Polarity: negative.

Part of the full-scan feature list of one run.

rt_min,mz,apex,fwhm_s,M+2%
12.62,217.853,5.1e0,5,-
12.62,159.868,1.1e1,3,-
12.62,134.984,6.8e0,6,-
12.63,129.935,3.0e0,4,-
12.64,445.241,2.8e1,3,-
12.64,143.866,7.1e0,7,-
12.64,321.211,5.0e0,5,-
12.65,172.833,2.2e1,15,-
12.65,160.845,2.1e1,5,-
12.65,161.861,7.5e0,3,-
12.65,190.923,6.1e0,3,-
12.67,381.237,4.1e0,6,-
12.68,178.979,9.1e0,4,-
12.68,168.838,2.0e1,9,-
12.68,114.931,8.6e0,3,-
12.69,195.804,1.5e1,5,-
12.69,162.988,1.1e1,5,-
12.69,153.871,9.1e0,5,-
12.69,113.926,8.2e0,2,-
12.70,206.977,1.2e1,5,-
12.71,165.900,5.1e0,6,-
12.72,174.830,1.5e1,8,-
12.72,199.806,1.2e1,7,-
12.73,309.170,2.0e1,5,-
12.73,200.858,1.2e1,4,-
12.73,207.845,5.1e0,5,-
12.73,157.929,4.1e0,5,-
12.73,162.841,2.0e1,6,-
12.74,168.835,2.3e1,4,-
12.74,146.939,9.2e0,4,-
12.76,137.013,2.4e1,5,-
12.76,172.869,1.4e1,5,-
12.76,353.203,7.1e0,5,-
12.76,155.866,6.1e0,5,-
12.76,157.860,5.0e0,4,-
12.79,160.843,1.7e1,6,-
12.79,174.866,1.6e1,5,-
12.79,118.929,1.1e1,5,-
12.79,123.906,5.1e0,7,-
12.79,101.934,9.1e0,4,-
12.79,164.831,8.1e0,5,-
12.80,134.991,7.2e0,5,-
12.80,272.799,5.1e0,8,-
12.81,127.871,1.6e1,4,-
12.81,161.872,8.1e0,4,-
12.81,103.922,6.3e0,3,-
12.82,208.825,8.1e0,8,-
12.83,168.842,2.1e1,3,-
12.84,162.986,8.1e0,8,-
12.84,445.238,1.9e1,4,-
12.84,163.867,8.1e0,7,-
12.85,127.875,1.6e1,4,-
12.85,178.979,9.1e0,7,-
12.86,112.985,1.2e1,6,-
12.86,312.174,1.0e1,6,-
12.87,183.012,8.1e0,4,-
12.87,128.938,4.1e0,3,-
12.89,339.199,7.1e0,4,-
12.90,197.809,2.5e1,13,-
12.90,313.154,3.0e0,5,-
12.90,197.857,7.1e0,10,-
12.91,125.930,1.9e1,3,-
12.92,299.260,9.9e0,4,-
12.94,145.927,6.1e0,6,-
12.94,118.896,5.9e0,7,-
12.95,137.009,2.8e1,11,-
12.95,405.267,2.2e1,7,-
12.95,163.867,8.1e0,2,-
12.95,102.934,6.1e0,4,-
12.95,180.868,8.1e0,5,-
12.95,129.869,6.1e0,6,-
12.96,159.880,8.1e0,4,-
12.97,162.836,1.6e1,9,-
12.99,136.896,1.4e1,7,-
12.99,368.970,4.1e0,4,-
13.00,445.238,1.4e1,7,-
13.00,178.873,6.1e0,6,-
13.01,134.896,3.8e1,19,-
13.01,197.812,1.7e1,16,-
13.01,114.940,1.2e1,7,-
13.01,174.829,1.3e1,8,-
13.01,159.875,9.7e0,6,-
13.01,144.923,9.4e0,7,-
13.01,112.984,8.1e0,6,-
13.02,137.008,2.8e1,13,-
13.03,172.835,2.4e1,4,-
13.03,101.928,1.0e1,5,-
13.04,753.408,8.1e0,4,-
13.04,707.457,7.1e0,7,-
13.05,309.172,2.1e1,10,-
13.06,311.172,4.3e1,3,-
13.06,125.930,2.2e1,3,-
13.06,741.471,5.1e0,5,-
13.06,637.139,5.1e0,4,-
13.06,118.895,3.4e0,5,-
13.08,170.833,3.0e1,14,-
13.09,263.164,2.3e1,10,-
13.10,195.806,1.1e1,5,-
13.10,210.822,6.1e0,4,-
13.11,117.929,2.9e1,5,-
13.12,168.837,2.5e1,5,-
13.12,134.898,3.1e1,4,-
13.12,174.864,1.4e1,5,-
13.13,311.169,3.9e1,5,-
13.14,172.832,2.9e1,8,-
13.14,112.987,1.0e1,6,-
13.14,421.247,7.4e0,4,-
13.14,234.821,7.1e0,3,-
13.14,429.797,6.6e0,4,-
13.15,102.948,1.6e1,10,-
13.15,129.938,3.0e0,3,-
13.16,183.859,7.1e0,3,-
13.17,153.871,5.1e0,9,-
13.17,123.902,6.2e0,7,-
13.17,102.926,6.1e0,4,-
13.19,101.935,8.3e0,4,-
13.19,855.529,3.0e0,4,-
13.20,405.271,3.1e1,4,-
13.20,137.010,2.4e1,11,-
13.20,200.859,1.7e1,2,-
13.20,162.839,1.7e1,7,-
13.21,160.843,1.3e1,2,-
13.21,119.912,3.3e0,6,-
13.22,114.933,9.1e0,4,-
13.23,134.893,4.0e1,11,-
13.23,172.833,3.0e1,4,-
13.23,195.813,1.6e1,6,-
13.23,707.436,6.1e0,7,-
13.24,311.167,2.5e1,4,-
13.24,118.929,1.4e1,9,-
13.24,187.981,6.1e0,6,-
13.24,169.878,5.1e0,4,-
13.25,325.184,2.1e1,5,-
13.25,101.930,9.5e0,3,-
13.26,388.699,3.0e0,5,-
13.28,102.945,1.8e1,11,-
13.28,518.954,5.1e0,5,-
13.28,143.867,3.0e0,6,-
13.29,125.929,2.4e1,9,-
13.29,162.982,7.9e0,10,-
13.29,129.936,4.1e0,4,-
13.31,184.871,4.1e0,4,-
13.32,101.933,1.3e1,3,-
13.33,136.888,2.4e1,3,-
13.33,309.179,1.6e1,5,-
13.34,199.852,2.7e1,4,-
13.34,112.987,9.3e0,6,-
13.34,182.855,7.1e0,4,-
13.34,170.831,3.2e1,5,-
13.34,163.872,9.7e0,4,-
13.34,169.873,3.1e0,4,-
13.35,164.843,7.1e0,4,-
13.35,274.779,4.1e0,5,-
13.35,299.258,4.1e0,6,-
13.36,174.830,1.6e1,6,-
13.37,823.508,1.1e1,4,-
13.37,168.979,5.1e0,5,-
13.37,543.740,5.1e0,7,-
13.38,486.287,2.4e1,5,-
13.39,311.169,2.4e1,7,-
13.39,153.874,1.0e1,3,-
13.39,199.803,1.2e1,3,-
13.39,809.497,7.1e0,3,-
13.39,134.992,3.0e0,3,-
13.40,405.268,2.8e1,5,-
13.40,113.929,1.2e1,3,-
13.40,457.795,9.1e0,3,-
13.40,197.860,7.1e0,3,-
13.41,118.926,1.1e1,4,-
13.41,135.891,7.1e0,6,-
13.42,168.841,2.5e1,14,-
13.42,137.006,2.4e1,8,-
13.42,178.863,9.1e0,6,-
13.43,1543.858,4.1e0,5,-
13.45,172.835,2.3e1,7,-
13.45,114.937,1.2e1,3,-
13.45,142.942,5.1e0,5,-
13.45,118.995,4.1e0,5,-
13.47,216.856,2.0e1,4,-
13.47,210.821,6.1e0,7,-
13.47,141.866,4.1e0,6,-
13.48,197.808,1.4e1,5,-
13.48,125.874,1.2e1,7,-
13.49,112.984,9.3e0,8,-
13.50,161.871,1.2e1,9,-
13.50,144.924,1.1e1,6,-
13.51,405.268,2.7e1,6,-
13.51,146.933,5.2e0,3,-
13.51,793.482,4.1e0,4,-
13.52,123.898,9.1e0,2,-
13.53,265.139,1.0e1,3,-
13.53,118.901,5.1e0,5,-
13.54,137.011,2.0e1,5,-
13.55,405.277,3.0e1,5,-
13.55,486.293,2.4e1,4,-
13.55,127.878,1.0e1,4,-
13.56,325.189,1.7e1,5,-
13.56,172.833,2.8e1,4,-
13.56,208.818,1.0e1,6,-
13.56,101.930,9.1e0,3,-
